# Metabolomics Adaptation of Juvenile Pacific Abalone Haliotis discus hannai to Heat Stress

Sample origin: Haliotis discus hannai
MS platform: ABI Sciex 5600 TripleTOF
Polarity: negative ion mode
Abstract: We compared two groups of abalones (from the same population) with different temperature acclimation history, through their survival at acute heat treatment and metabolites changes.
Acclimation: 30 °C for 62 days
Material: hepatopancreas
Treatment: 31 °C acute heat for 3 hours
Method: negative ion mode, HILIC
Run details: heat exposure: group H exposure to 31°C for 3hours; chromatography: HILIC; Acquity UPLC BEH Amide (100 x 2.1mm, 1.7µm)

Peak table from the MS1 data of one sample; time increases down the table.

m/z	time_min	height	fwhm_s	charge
639.987	5.53	1.4e4	3	2
903.054	5.53	1.3e4	3	-
721.996	5.53	1.3e4	3	1
927.018	5.53	1.2e4	3	-
720.987	5.53	1.2e4	4	-
546.001	5.53	1.2e4	4	-
607.000	5.53	1.1e4	3	-
868.972	5.53	1.1e4	4	1
628.007	5.53	1.1e4	3	-
802.995	5.53	1.0e4	4	-
587.004	5.53	1.0e4	3	-
565.997	5.53	1.0e4	3	-
861.042	5.53	9.5e3	3	-
610.967	5.53	9.4e3	4	-
715.076	5.53	9.4e3	3	1
618.980	5.53	9.0e3	3	-
728.917	5.53	8.4e3	5	-
577.975	5.53	8.1e3	3	1
885.000	5.53	8.0e3	4	-
524.993	5.53	7.8e3	4	-
733.981	5.53	7.8e3	3	-
950.977	5.53	7.7e3	3	1
692.975	5.53	7.3e3	3	2
659.985	5.53	7.3e3	3	1
511.375	5.53	7.3e3	5	1
504.997	5.53	6.9e3	4	-
569.964	5.53	6.9e3	4	-
810.928	5.53	6.7e3	5	-
745.958	5.53	6.5e3	3	-
659.010	5.53	6.4e3	5	-
648.005	5.53	6.4e3	3	-
700.992	5.53	6.2e3	3	-
892.933	5.53	6.2e3	4	-
774.982	5.53	5.7e3	3	-
663.952	5.53	5.6e3	4	2
483.990	5.53	5.6e3	4	-
827.966	5.53	5.6e3	3	-
1009.023	5.53	5.6e3	3	1
630.965	5.53	5.4e3	5	-
671.969	5.53	5.4e3	3	-
528.959	5.53	5.3e3	4	-
577.004	5.53	5.1e3	5	-
908.966	5.53	4.9e3	4	1
823.025	5.53	4.7e3	4	-
548.957	5.53	4.6e3	4	-
834.885	5.53	4.5e3	5	-
985.060	5.53	4.3e3	3	-
285.197	5.53	4.3e3	4	-
967.013	5.53	4.2e3	3	-
974.939	5.53	4.2e3	3	1
595.021	5.53	4.1e3	3	-
798.945	5.53	4.0e3	3	-
681.496	5.53	4.0e3	3	-
1032.984	5.53	3.9e3	3	-
675.935	5.53	3.9e3	3	-
710.019	5.53	3.8e3	3	-
599.483	5.53	3.8e3	3	-
757.940	5.53	3.7e3	3	-
905.041	5.53	3.7e3	3	-
642.945	5.53	3.7e3	3	-
669.516	5.53	3.7e3	3	-
933.937	5.53	3.5e3	3	-
1091.032	5.53	3.5e3	3	-
839.949	5.53	3.4e3	3	-
734.481	5.53	3.4e3	3	-
916.894	5.53	3.4e3	5	-
334.065	5.53	3.4e3	5	-
513.015	5.53	3.4e3	3	-
652.964	5.53	3.3e3	2	-
683.950	5.53	3.3e3	5	-
705.949	5.53	3.3e3	5	-
716.939	5.53	3.2e3	4	-
765.956	5.53	3.1e3	3	-
127.007	5.53	3.0e3	5	-
722.498	5.53	2.9e3	3	2
558.484	5.53	2.9e3	3	2
764.987	5.53	2.8e3	4	-
724.953	5.53	2.8e3	3	-
205.983	5.53	2.8e3	7	-
734.968	5.53	2.8e3	3	-
1056.950	5.53	2.8e3	4	-
566.499	5.53	2.8e3	3	-
498.079	5.53	2.7e3	4	-
932.925	5.53	2.7e3	3	-
607.505	5.53	2.6e3	3	-
83.015	5.53	2.5e3	6	-
990.975	5.53	2.4e3	3	-
570.463	5.53	2.3e3	3	-
828.956	5.53	2.2e3	3	-
1022.864	5.53	2.2e3	4	-
859.955	5.53	2.1e3	3	-
580.085	5.53	2.0e3	3	-
472.073	5.53	2.0e3	5	-
880.954	5.53	2.0e3	3	-
250.156	5.53	2.0e3	24	-
537.479	5.53	1.9e3	3	-
789.921	5.53	1.8e3	3	-
1104.875	5.53	1.8e3	5	-
943.047	5.53	1.7e3	3	-
233.165	5.53	1.5e3	96	-
